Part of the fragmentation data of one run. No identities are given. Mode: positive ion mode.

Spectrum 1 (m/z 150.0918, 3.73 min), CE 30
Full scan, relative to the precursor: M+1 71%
strong (>30%): 150.092
medium (5-30%): 91.069 107.073
weak (<5%): 60.081

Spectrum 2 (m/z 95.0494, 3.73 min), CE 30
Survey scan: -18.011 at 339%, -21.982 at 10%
strong (>30%): 95.049
medium (5-30%): 67.055

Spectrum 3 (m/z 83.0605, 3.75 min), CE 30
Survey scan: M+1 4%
strong (>30%): 83.061
weak (<5%): 56.050

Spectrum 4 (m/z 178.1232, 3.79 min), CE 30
strong (>30%): 178.121
weak (<5%): 58.065 88.022

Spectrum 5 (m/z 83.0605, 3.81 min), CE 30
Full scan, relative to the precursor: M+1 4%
strong (>30%): 83.061
weak (<5%): 56.050

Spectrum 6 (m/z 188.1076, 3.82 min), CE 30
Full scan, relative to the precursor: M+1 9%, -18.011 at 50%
strong (>30%): 188.107

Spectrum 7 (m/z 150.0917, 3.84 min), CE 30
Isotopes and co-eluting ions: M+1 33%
strong (>30%): 150.092
medium (5-30%): 107.073
weak (<5%): 91.069

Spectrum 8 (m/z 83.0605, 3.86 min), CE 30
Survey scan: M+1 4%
strong (>30%): 83.061
weak (<5%): 56.050

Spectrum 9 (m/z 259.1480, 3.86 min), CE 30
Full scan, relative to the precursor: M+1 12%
strong (>30%): 64.756 79.946 86.096 116.542 152.301 259.145

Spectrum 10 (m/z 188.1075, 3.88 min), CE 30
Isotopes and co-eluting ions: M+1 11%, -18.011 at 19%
strong (>30%): 188.107
weak (<5%): 188.147

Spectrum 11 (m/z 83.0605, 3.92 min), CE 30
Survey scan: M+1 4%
strong (>30%): 83.061
weak (<5%): 56.050

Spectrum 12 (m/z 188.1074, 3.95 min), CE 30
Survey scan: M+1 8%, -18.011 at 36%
strong (>30%): 188.107

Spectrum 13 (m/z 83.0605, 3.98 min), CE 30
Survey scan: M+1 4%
strong (>30%): 83.061
weak (<5%): 56.050

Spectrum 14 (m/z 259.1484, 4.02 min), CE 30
strong (>30%): 129.055 148.089 164.195 219.004

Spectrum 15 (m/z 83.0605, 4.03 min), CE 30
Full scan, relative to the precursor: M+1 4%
strong (>30%): 83.061
weak (<5%): 56.050

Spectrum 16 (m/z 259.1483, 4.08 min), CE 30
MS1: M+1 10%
strong (>30%): 79.100 198.797 259.147

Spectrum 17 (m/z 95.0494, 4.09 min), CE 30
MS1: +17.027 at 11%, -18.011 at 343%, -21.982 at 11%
strong (>30%): 67.055 95.049

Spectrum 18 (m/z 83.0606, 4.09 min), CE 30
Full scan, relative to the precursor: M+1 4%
strong (>30%): 83.061
weak (<5%): 56.050

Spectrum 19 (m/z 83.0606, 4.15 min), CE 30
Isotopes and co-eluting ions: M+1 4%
strong (>30%): 83.061
weak (<5%): 56.050

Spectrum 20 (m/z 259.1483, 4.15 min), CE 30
strong (>30%): 198.114
medium (5-30%): 61.019 71.014 157.007

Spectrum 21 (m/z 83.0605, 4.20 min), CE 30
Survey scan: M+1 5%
strong (>30%): 83.061
weak (<5%): 56.050

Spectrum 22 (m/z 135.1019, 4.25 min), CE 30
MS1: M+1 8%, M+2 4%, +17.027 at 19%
strong (>30%): 56.348 61.659 94.578 109.424

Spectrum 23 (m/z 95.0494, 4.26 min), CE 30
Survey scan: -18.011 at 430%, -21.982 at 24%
strong (>30%): 67.054 95.049

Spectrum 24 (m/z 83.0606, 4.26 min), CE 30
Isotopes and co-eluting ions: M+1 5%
strong (>30%): 83.061
weak (<5%): 56.050

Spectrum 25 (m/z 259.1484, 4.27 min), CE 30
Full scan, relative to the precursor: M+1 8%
strong (>30%): 63.530 130.667 146.677 259.147

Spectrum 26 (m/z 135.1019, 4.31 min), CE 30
strong (>30%): 54.246 59.191 62.421 96.360

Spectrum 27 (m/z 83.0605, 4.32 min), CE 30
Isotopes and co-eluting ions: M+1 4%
strong (>30%): 83.061
weak (<5%): 56.050

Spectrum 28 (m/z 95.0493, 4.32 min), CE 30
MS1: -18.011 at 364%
strong (>30%): 95.050
medium (5-30%): 67.055

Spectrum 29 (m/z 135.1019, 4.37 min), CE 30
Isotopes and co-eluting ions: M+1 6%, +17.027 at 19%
strong (>30%): 65.957 73.065 102.119

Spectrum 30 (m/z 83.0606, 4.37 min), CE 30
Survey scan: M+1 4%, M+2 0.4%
strong (>30%): 83.061
weak (<5%): 56.050

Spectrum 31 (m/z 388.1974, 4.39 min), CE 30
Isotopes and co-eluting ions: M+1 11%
strong (>30%): 60.757 74.436 89.060 208.090 225.449

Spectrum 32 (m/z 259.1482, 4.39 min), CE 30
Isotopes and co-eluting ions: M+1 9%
strong (>30%): 160.076
medium (5-30%): 78.023 93.071 164.107

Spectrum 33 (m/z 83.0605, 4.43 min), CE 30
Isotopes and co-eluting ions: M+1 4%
strong (>30%): 83.061
weak (<5%): 56.050

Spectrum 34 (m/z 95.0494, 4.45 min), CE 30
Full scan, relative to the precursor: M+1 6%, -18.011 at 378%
strong (>30%): 67.054 95.049

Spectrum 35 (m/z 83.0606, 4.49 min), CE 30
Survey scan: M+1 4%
strong (>30%): 83.061
weak (<5%): 56.050

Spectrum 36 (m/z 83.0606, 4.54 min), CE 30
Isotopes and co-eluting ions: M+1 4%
strong (>30%): 83.061
weak (<5%): 56.050

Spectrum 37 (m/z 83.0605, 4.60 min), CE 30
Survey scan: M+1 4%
strong (>30%): 83.061
weak (<5%): 56.050

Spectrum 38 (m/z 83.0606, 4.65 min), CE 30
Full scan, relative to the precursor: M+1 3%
strong (>30%): 83.061
weak (<5%): 56.050

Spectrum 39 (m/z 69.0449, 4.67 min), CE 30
strong (>30%): 69.045

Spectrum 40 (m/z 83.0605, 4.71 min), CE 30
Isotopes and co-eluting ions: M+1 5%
strong (>30%): 83.061
weak (<5%): 56.050

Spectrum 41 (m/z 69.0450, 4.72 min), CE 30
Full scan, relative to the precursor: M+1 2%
strong (>30%): 69.045

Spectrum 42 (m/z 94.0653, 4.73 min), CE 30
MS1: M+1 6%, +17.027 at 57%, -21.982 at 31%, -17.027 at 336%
strong (>30%): 94.065
weak (<5%): 67.055

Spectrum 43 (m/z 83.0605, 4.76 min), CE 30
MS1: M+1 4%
strong (>30%): 83.061
weak (<5%): 56.050

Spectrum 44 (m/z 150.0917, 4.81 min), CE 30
strong (>30%): 150.092
weak (<5%): 65.077 91.070 132.919

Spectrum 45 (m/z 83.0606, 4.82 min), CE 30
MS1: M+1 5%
strong (>30%): 83.061
weak (<5%): 56.050

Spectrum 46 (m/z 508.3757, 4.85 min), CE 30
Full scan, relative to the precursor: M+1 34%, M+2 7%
strong (>30%): 59.061

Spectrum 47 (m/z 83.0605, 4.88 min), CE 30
strong (>30%): 83.061
weak (<5%): 56.050

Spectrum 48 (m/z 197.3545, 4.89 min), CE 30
strong (>30%): 95.086 155.086 169.102

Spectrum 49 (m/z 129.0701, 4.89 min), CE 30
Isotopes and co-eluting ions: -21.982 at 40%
strong (>30%): 129.070
weak (<5%): 56.455 75.635 111.717 126.264

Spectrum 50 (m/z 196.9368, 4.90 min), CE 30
strong (>30%): 155.086

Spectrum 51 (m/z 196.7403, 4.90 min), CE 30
strong (>30%): 81.070 84.044 95.086

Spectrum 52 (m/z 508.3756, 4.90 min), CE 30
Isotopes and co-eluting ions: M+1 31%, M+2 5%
strong (>30%): 59.061

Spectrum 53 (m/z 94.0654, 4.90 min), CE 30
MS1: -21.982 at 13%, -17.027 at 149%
strong (>30%): 94.065
weak (<5%): 67.055

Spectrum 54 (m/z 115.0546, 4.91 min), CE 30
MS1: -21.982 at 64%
strong (>30%): 115.054
weak (<5%): 53.018 72.081 95.000 108.981

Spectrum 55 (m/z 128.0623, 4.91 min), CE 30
strong (>30%): 128.062
weak (<5%): 58.077 86.097 118.114

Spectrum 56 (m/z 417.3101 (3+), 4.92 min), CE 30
strong (>30%): 417.310
medium (5-30%): 202.168 324.269 341.275 342.279
weak (<5%): 136.120 158.082 159.086 160.086 162.137 176.152 190.168 203.171 216.184 217.187 322.262 323.266 340.272

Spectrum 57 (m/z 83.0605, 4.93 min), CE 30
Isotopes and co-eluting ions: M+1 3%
strong (>30%): 83.061
weak (<5%): 56.050

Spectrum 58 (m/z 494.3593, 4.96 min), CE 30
strong (>30%): 197.205 414.299 494.360
medium (5-30%): 114.055 209.969

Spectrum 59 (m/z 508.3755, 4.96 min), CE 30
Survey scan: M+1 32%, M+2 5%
strong (>30%): 59.061

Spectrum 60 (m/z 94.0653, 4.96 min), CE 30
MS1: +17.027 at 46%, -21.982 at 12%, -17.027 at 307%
strong (>30%): 94.065
weak (<5%): 89.071

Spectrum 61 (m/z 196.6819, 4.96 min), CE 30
strong (>30%): 81.070 84.045 95.086

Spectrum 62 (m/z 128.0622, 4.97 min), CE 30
strong (>30%): 128.062
weak (<5%): 86.097

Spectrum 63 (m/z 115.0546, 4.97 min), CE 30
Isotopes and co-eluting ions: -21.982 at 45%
strong (>30%): 115.055
medium (5-30%): 72.081
weak (<5%): 51.106 71.150 72.759 84.752 86.453

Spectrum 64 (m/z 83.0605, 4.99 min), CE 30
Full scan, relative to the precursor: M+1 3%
strong (>30%): 83.061
weak (<5%): 56.050

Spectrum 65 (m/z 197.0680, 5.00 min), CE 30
strong (>30%): 84.045 95.086 155.086 169.101 182.108

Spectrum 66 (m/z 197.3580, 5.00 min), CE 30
strong (>30%): 84.045 151.039 182.109

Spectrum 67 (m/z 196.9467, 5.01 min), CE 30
strong (>30%): 155.086

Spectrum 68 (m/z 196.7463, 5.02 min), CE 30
strong (>30%): 67.055 81.070 84.045 95.086

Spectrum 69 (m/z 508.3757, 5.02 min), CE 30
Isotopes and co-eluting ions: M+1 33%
strong (>30%): 59.061

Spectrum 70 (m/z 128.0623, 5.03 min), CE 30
strong (>30%): 128.062
medium (5-30%): 93.860
weak (<5%): 56.071 62.924

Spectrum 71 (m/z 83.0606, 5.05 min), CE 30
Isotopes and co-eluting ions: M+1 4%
strong (>30%): 83.061
weak (<5%): 56.050

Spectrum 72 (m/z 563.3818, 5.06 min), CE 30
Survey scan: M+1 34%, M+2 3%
strong (>30%): 114.067

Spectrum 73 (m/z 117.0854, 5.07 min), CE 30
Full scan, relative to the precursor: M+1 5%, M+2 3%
strong (>30%): 117.085
medium (5-30%): 89.090
weak (<5%): 75.063 107.101

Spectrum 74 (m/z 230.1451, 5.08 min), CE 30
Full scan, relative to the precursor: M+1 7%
strong (>30%): 114.067 117.085
medium (5-30%): 230.142

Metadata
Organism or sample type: Homo sapiens
Mass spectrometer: Thermo Q Exactive Plus Orbitrap
Run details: time: time point 4; method: HILIC, positive mode; material: jejunum lumen supernatant; factor: Time point 4
Study: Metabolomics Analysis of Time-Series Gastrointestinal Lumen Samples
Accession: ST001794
